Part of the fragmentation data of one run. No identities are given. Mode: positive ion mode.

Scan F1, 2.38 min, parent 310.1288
(84.0694; 211)
(104.0394; 895)
(105.0406; 40)
(120.0657; 183)
(129.0851; 120)
(130.0693; 104)
(147.0941; 168)
(217.1066; 200)
(226.1259; 96)
(244.1354; 999)
(245.1032; 115)
(245.1178; 125)
(245.1322; 119)
(286.1311; 96)
(310.1313; 47)

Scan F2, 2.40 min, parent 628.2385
(127.0676; 81)
(141.0811; 48)
(155.0586; 157)
(186.0964; 107)
(214.0880; 41)
(243.0985; 47)
(284.0827; 139)
(415.1585; 999)
(416.1610; 213)
(628.2383; 79)

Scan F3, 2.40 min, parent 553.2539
(86.0837; 80)
(120.0633; 51)
(130.0295; 54)
(147.0550; 156)
(169.1091; 46)
(183.1229; 121)
(211.1136; 143)
(227.0686; 47)
(244.0937; 999)
(245.0790; 159)
(310.1680; 68)
(343.1486; 58)
(440.1882; 40)
(553.2537; 707)

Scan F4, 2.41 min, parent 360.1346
(104.0348; 181)
(200.1058; 52)
(201.0726; 108)
(217.0968; 43)
(229.0617; 114)
(229.1163; 999)
(230.1197; 93)
(360.1343; 315)

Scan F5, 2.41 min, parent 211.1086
(86.0814; 133)
(87.0860; 7)
(98.0426; 60)
(114.0719; 34)
(127.0635; 9)
(138.1047; 56)
(139.1065; 6)
(153.0407; 10)
(154.0473; 109)
(155.0500; 13)
(155.1284; 39)
(183.1189; 126)
(184.1228; 8)
(194.0846; 6)
(211.1084; 999)

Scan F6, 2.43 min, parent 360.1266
(86.0795; 62)
(104.0326; 173)
(201.0679; 116)
(217.0915; 86)
(229.0570; 117)
(229.1110; 999)
(230.1140; 86)
(245.0809; 48)
(360.1263; 337)

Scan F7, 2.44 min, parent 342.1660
(86.0776; 97)
(183.1105; 72)
(211.0991; 101)
(229.1061; 999)
(230.1093; 100)
(342.1660; 202)

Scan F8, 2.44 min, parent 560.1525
(86.0777; 96)
(120.0550; 202)
(141.0717; 218)
(147.0448; 59)
(169.0615; 272)
(217.0870; 66)
(229.1071; 101)
(244.0771; 512)
(245.0616; 999)
(246.0627; 93)
(316.0978; 206)
(392.0983; 206)
(393.1028; 49)
(489.1321; 59)
(557.2101; 44)
(560.1516; 783)

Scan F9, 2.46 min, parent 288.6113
(86.0757; 247)
(110.0449; 999)
(111.0469; 48)
(116.0429; 741)
(138.0337; 44)
(161.0712; 40)
(178.0920; 243)
(223.1028; 390)
(224.1051; 47)
(251.0910; 465)
(252.0945; 59)

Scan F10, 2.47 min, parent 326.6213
(84.0221; 78)
(86.0736; 366)
(128.0732; 57)
(130.0159; 129)
(147.0383; 206)
(169.0898; 231)
(185.1175; 428)
(197.0773; 152)
(213.1051; 189)
(227.0443; 173)
(244.0665; 999)
(245.0696; 98)
(310.1331; 145)

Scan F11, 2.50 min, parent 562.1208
(104.0209; 125)
(130.0470; 115)
(175.0549; 75)
(185.0360; 115)
(203.0412; 70)
(229.0854; 999)
(230.0884; 122)
(316.0372; 102)
(360.0868; 156)

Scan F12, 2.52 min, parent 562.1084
(86.0673; 59)
(104.0189; 90)
(120.0408; 46)
(130.0433; 67)
(175.0517; 61)
(185.0322; 77)
(203.0367; 65)
(229.0803; 999)
(230.0838; 111)
(244.0504; 41)
(245.0357; 41)
(316.0289; 84)
(360.0788; 112)

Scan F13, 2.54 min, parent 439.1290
(86.0640; 141)
(98.0232; 87)
(126.0075; 78)
(183.0814; 314)
(211.0660; 577)
(212.0691; 55)
(229.0702; 544)
(230.0727; 59)
(326.0870; 999)
(327.0888; 150)
(439.1293; 318)

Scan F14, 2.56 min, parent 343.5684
(86.0618; 45)
(112.0425; 149)
(120.0336; 96)
(127.0365; 77)
(142.0416; 356)
(155.0202; 64)
(156.0337; 215)
(157.0459; 57)
(169.0416; 167)
(183.0775; 44)
(186.0620; 130)
(197.0264; 79)
(214.0461; 356)
(217.0474; 58)
(229.0649; 999)
(230.0675; 127)
(311.0605; 111)

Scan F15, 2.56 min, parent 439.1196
(86.0624; 161)
(98.0209; 98)
(126.0053; 77)
(183.0775; 330)
(211.0616; 658)
(212.0654; 58)
(229.0651; 557)
(230.0667; 72)
(326.0796; 999)
(327.0819; 130)
(439.1193; 322)

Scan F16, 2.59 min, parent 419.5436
(86.0585; 49)
(120.0288; 71)
(127.0304; 73)
(133.0030; 61)
(155.0136; 213)
(183.0694; 118)
(212.9953; 114)
(217.0392; 222)
(218.0425; 41)
(230.0130; 999)
(231.0155; 104)
(245.0218; 134)
(252.0232; 96)
(337.0764; 357)
(338.0784; 69)
(365.0581; 286)
(366.0608; 68)
(399.0282; 120)

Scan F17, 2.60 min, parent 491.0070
(104.0049; 436)
(116.0170; 331)
(120.0251; 857)
(121.0278; 73)
(136.0134; 50)
(154.0023; 90)
(181.0143; 110)
(201.0132; 241)
(217.0336; 294)
(218.0353; 47)
(228.9958; 406)
(229.0490; 134)
(245.0160; 978)
(246.0194; 158)
(263.0183; 521)
(264.0202; 83)
(357.9952; 51)
(360.0263; 352)
(361.0275; 70)
(375.9960; 862)
(376.9988; 218)
(491.0074; 999)

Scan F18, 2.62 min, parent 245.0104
(98.0120; 110)
(103.0031; 23)
(120.0227; 554)
(121.0263; 36)
(125.0097; 23)
(137.0045; 28)
(152.9896; 26)
(153.9982; 336)
(172.0291; 49)
(217.0285; 77)
(245.0102; 999)

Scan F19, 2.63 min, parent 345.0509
(86.0537; 202)
(110.0166; 999)
(111.0181; 60)
(116.0128; 245)
(137.9969; 47)
(165.9806; 68)
(178.0458; 355)
(183.0600; 57)
(206.0266; 41)
(217.0436; 55)
(223.0457; 503)
(224.0470; 48)
(229.0416; 639)
(230.0455; 56)
(234.0089; 56)
(251.0263; 714)
(252.0297; 78)

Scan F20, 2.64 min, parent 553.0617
(86.0531; 41)
(155.0408; 43)
(200.0409; 125)
(228.0213; 61)
(229.0414; 317)
(263.0082; 60)
(325.0269; 45)
(326.0471; 999)
(327.0495; 158)
(360.0146; 146)

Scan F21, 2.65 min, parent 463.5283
(84.0035; 118)
(86.0547; 79)
(98.0123; 50)
(101.0217; 83)
(120.0219; 185)
(125.9931; 75)
(147.9882; 44)
(167.0363; 44)
(169.0514; 135)
(195.0182; 71)
(197.0328; 152)
(217.0283; 178)
(226.9932; 56)
(244.9950; 999)
(245.9977; 120)
(342.0159; 104)
(358.0400; 44)
(441.0360; 71)
(455.0457; 112)

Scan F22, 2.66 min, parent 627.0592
(120.0243; 97)
(127.0272; 156)
(155.0091; 265)
(183.0641; 54)
(217.0329; 175)
(229.0480; 492)
(230.0501; 71)
(245.0153; 96)
(252.0161; 41)
(286.0440; 172)
(360.0248; 40)
(383.0515; 999)
(384.0538; 216)
(399.0172; 55)
(530.0516; 78)
(627.0585; 918)

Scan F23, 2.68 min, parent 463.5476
(84.0064; 142)
(86.0578; 136)
(98.0155; 76)
(101.0248; 50)
(110.0217; 43)
(116.0177; 51)
(120.0271; 263)
(125.9982; 95)
(147.9954; 42)
(169.0584; 167)
(195.0264; 81)
(197.0408; 144)
(217.0369; 214)
(227.0011; 50)
(245.0049; 999)
(246.0082; 96)
(342.0283; 94)
(358.0540; 65)
(441.0547; 75)
(455.0635; 94)

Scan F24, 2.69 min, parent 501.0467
(86.0593; 70)
(116.0212; 50)
(120.0306; 101)
(133.0049; 83)
(136.0178; 146)
(155.0157; 144)
(183.0724; 84)
(212.9970; 99)
(217.0402; 93)
(229.0561; 50)
(230.0165; 999)
(231.0178; 131)
(233.0296; 89)
(245.0249; 56)
(261.0125; 76)
(337.0805; 116)
(365.0617; 94)

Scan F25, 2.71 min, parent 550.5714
(86.0617; 47)
(116.0234; 61)
(120.0324; 58)
(127.0349; 61)
(133.0064; 51)
(136.0206; 312)
(155.0190; 191)
(183.0765; 91)
(213.0004; 106)
(217.0460; 159)
(229.0630; 52)
(230.0210; 999)
(231.0241; 108)
(235.0496; 155)
(245.0294; 73)
(252.0333; 50)
(263.0327; 94)
(337.0883; 149)
(365.0719; 173)

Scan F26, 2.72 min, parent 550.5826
(86.0625; 73)
(116.0255; 105)
(120.0352; 69)
(127.0369; 61)
(133.0099; 54)
(136.0236; 373)
(155.0221; 258)
(183.0799; 151)
(211.0642; 46)
(213.0054; 113)
(217.0506; 186)
(229.0670; 56)
(230.0258; 999)
(231.0272; 94)
(235.0542; 168)
(245.0342; 98)
(252.0376; 66)
(263.0394; 95)
(337.0937; 157)
(365.0795; 207)
(366.0823; 43)
(399.0497; 57)

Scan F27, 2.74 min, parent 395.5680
(86.0656; 325)
(91.0208; 94)
(116.0265; 66)
(119.0057; 121)
(120.0365; 498)
(127.0399; 145)
(132.0314; 117)
(136.0257; 999)
(137.0278; 72)
(144.0275; 61)
(145.0216; 187)
(155.0256; 246)
(156.0235; 62)
(157.0202; 63)
(168.0195; 75)
(183.0259; 72)
(183.0825; 61)
(203.0075; 102)
(217.0198; 192)
(217.0547; 466)
(218.0600; 69)
(229.0139; 170)
(229.0717; 903)
(230.0759; 105)
(233.0441; 239)
(234.0450; 75)
(239.0416; 173)
(245.0406; 373)
(253.0310; 71)
(261.0287; 457)
(286.0739; 92)
(290.0471; 102)
(302.0406; 226)
(318.0317; 203)
(383.0934; 180)
(394.0326; 99)

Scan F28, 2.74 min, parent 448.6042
(84.0139; 283)
(86.0645; 220)
(98.0248; 67)
(101.0339; 186)
(116.0282; 999)
(117.0328; 52)
(120.0370; 337)
(126.0087; 122)
(167.0574; 86)
(171.0873; 528)
(172.0910; 58)
(195.0421; 138)
(199.0720; 247)
(217.0549; 211)
(226.0373; 75)
(227.0199; 242)
(228.0232; 41)
(245.0396; 99)
(292.0593; 49)
(342.0573; 253)
(343.0587; 44)
(358.0840; 44)
(427.1164; 83)

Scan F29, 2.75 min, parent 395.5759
(86.0661; 241)
(91.0215; 118)
(116.0323; 139)
(119.0085; 95)
(120.0390; 353)
(121.0421; 55)
(127.0428; 173)
(132.0354; 60)
(136.0296; 999)
(137.0312; 42)
(145.0282; 71)
(148.0267; 47)
(155.0281; 223)
(156.0252; 57)
(203.0124; 47)
(217.0219; 85)
(217.0600; 343)
(218.0647; 42)
(229.0210; 99)
(229.0771; 795)
(230.0767; 47)
(233.0495; 244)
(234.0475; 42)
(239.0487; 140)
(245.0458; 238)
(246.0491; 60)
(253.0399; 80)
(261.0339; 311)
(273.0318; 43)
(286.0795; 72)
(290.0522; 81)
(302.0484; 155)
(318.0358; 164)
(383.0963; 156)
(393.0596; 42)
(394.0443; 52)

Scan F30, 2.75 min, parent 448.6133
(84.0154; 236)
(86.0668; 217)
(98.0258; 56)
(101.0353; 216)
(116.0309; 999)
(117.0335; 67)
(120.0394; 409)
(126.0117; 80)
(167.0600; 58)
(171.0912; 577)
(172.0942; 61)
(195.0457; 90)
(197.0620; 48)
(199.0765; 253)
(200.0793; 43)
(217.0604; 231)
(226.0412; 101)
(227.0258; 270)
(229.0764; 80)
(245.0454; 95)
(278.0727; 47)
(342.0664; 203)
(343.0698; 50)
(427.1244; 80)

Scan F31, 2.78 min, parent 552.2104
(86.0702; 189)
(183.0945; 310)
(211.0813; 338)
(212.0846; 55)
(229.0864; 999)
(230.0895; 117)
(324.1311; 296)
(325.1331; 42)
(342.1369; 121)
(439.1623; 96)
(552.2107; 844)

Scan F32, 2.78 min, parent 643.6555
(84.0188; 76)
(86.0697; 275)
(116.0354; 171)
(120.0447; 202)
(169.0819; 94)
(178.0796; 273)
(180.0238; 79)
(180.0476; 161)
(183.0950; 159)
(195.0524; 112)
(197.0700; 106)
(198.0550; 118)
(199.0487; 152)
(211.0817; 87)
(216.0592; 278)
(217.0677; 189)
(226.0513; 221)
(227.0343; 302)
(229.0508; 103)
(229.0871; 158)
(230.0441; 84)
(244.0557; 678)
(245.0516; 205)
(307.0733; 108)
(319.1182; 123)
(325.0871; 78)
(326.1073; 135)
(342.0802; 203)
(343.0837; 75)
(344.0784; 999)
(345.0808; 172)
(427.1459; 94)
(455.1284; 122)
(583.1484; 343)
(584.1499; 170)
(634.2001; 84)

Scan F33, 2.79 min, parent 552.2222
(86.0718; 183)
(183.0981; 300)
(211.0855; 366)
(229.0910; 999)
(230.0932; 117)
(324.1380; 260)
(325.1428; 48)
(342.1447; 118)
(439.1706; 88)
(552.2220; 852)

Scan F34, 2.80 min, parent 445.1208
(86.0715; 113)
(116.0378; 151)
(119.0165; 56)
(120.0467; 96)
(127.0517; 91)
(136.0373; 999)
(137.0397; 116)
(155.0378; 232)
(183.0999; 46)
(217.0724; 261)
(229.0905; 606)
(230.0932; 56)
(235.0788; 520)
(236.0810; 55)
(245.0605; 142)
(263.0656; 162)
(286.0950; 137)
(302.0662; 44)
(337.1313; 61)
(383.1219; 527)
(384.1274; 97)
(399.0905; 314)
(400.0937; 94)

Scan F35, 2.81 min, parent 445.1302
(86.0733; 98)
(116.0405; 144)
(120.0511; 101)
(127.0537; 84)
(136.0402; 999)
(137.0410; 119)
(155.0418; 211)
(183.1026; 56)
(217.0772; 250)
(218.0799; 40)
(229.0956; 583)
(230.0973; 87)
(235.0837; 502)
(236.0888; 76)
(245.0646; 229)
(246.0666; 61)
(263.0709; 150)
(286.1015; 146)
(302.0762; 47)
(337.1344; 77)
(360.0993; 66)
(383.1301; 560)
(384.1324; 111)
(399.0993; 298)
(400.1031; 61)

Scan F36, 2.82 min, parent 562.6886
(84.0243; 112)
(86.0763; 130)
(116.0440; 73)
(118.0574; 416)
(120.0513; 311)
(126.0242; 116)
(171.1085; 678)
(172.1116; 89)
(195.0668; 140)
(199.0602; 335)
(199.0968; 500)
(200.0981; 69)
(217.0827; 332)
(227.0492; 510)
(228.0513; 68)
(229.0638; 112)
(229.1011; 119)
(230.0613; 178)
(245.0628; 333)
(247.0708; 75)
(261.0977; 65)
(292.0967; 241)
(326.0942; 157)
(341.1130; 84)
(342.1009; 317)
(343.1045; 67)
(344.1000; 999)
(345.1026; 197)
(391.1212; 97)
(405.1165; 124)
(427.1707; 103)
(455.1567; 251)
(456.1571; 70)
(472.1805; 68)
(486.1556; 73)
(555.2009; 65)

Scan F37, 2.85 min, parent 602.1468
(86.0792; 200)
(104.0314; 71)
(116.0478; 530)
(120.0572; 235)
(136.0498; 61)
(155.0522; 54)
(167.0495; 177)
(183.1146; 116)
(195.0743; 65)
(211.1032; 51)
(212.0603; 52)
(215.0414; 70)
(215.0940; 49)
(217.0908; 813)
(218.0928; 107)
(229.0737; 50)
(229.1094; 202)
(230.0690; 110)
(230.1145; 51)
(243.0337; 64)
(245.0778; 339)
(246.0846; 155)
(247.0748; 54)
(263.0866; 233)
(326.1431; 76)
(340.0668; 588)
(341.0681; 105)
(344.1140; 64)
(360.1213; 999)
(361.1247; 184)
(459.1177; 299)
(460.1149; 66)
(487.1035; 215)
(488.1071; 57)
(583.2025; 51)
(602.1458; 131)

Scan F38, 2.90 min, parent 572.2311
(86.0846; 51)
(183.1232; 66)
(197.0652; 411)
(198.0648; 49)
(211.1177; 41)
(215.1100; 40)
(217.1040; 146)
(229.1235; 999)
(230.0820; 73)
(230.1274; 85)
(231.0833; 42)
(263.1053; 46)
(316.1230; 243)
(344.1142; 183)
(473.2134; 44)

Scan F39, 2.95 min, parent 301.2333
(81.0659; 36)
(84.0760; 477)
(95.0761; 22)
(129.0951; 448)
(130.0782; 213)
(131.0813; 22)
(147.1047; 310)
(148.1081; 36)
(155.1361; 26)
(238.2053; 59)
(265.2091; 24)
(283.2231; 49)
(284.2092; 52)
(301.2338; 999)

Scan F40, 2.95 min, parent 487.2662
(86.0935; 42)
(105.0633; 163)
(116.0647; 129)
(120.0741; 122)
(126.0470; 50)
(128.0529; 44)
(129.0606; 70)
(130.0569; 45)
(132.0735; 680)
(133.0749; 60)
(188.1334; 584)
(189.1396; 60)
(215.1282; 999)
(216.1319; 209)
(229.1236; 198)
(245.1514; 230)
(257.1118; 42)
(272.1436; 45)
(273.1456; 483)
(274.1478; 79)
(370.1875; 45)
(374.1904; 380)
(375.1918; 139)
(487.2677; 510)

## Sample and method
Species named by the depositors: Homo sapiens
MS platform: maXis
Method: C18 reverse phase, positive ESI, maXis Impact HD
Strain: Bifidobacterium longum subsp. longum 2-2B
Extract: SPE, 100% methanol elution
Setting: anaerobic
Medium: tryptic soy broth
Material: culture supernatant
Project: HMP cultures full set
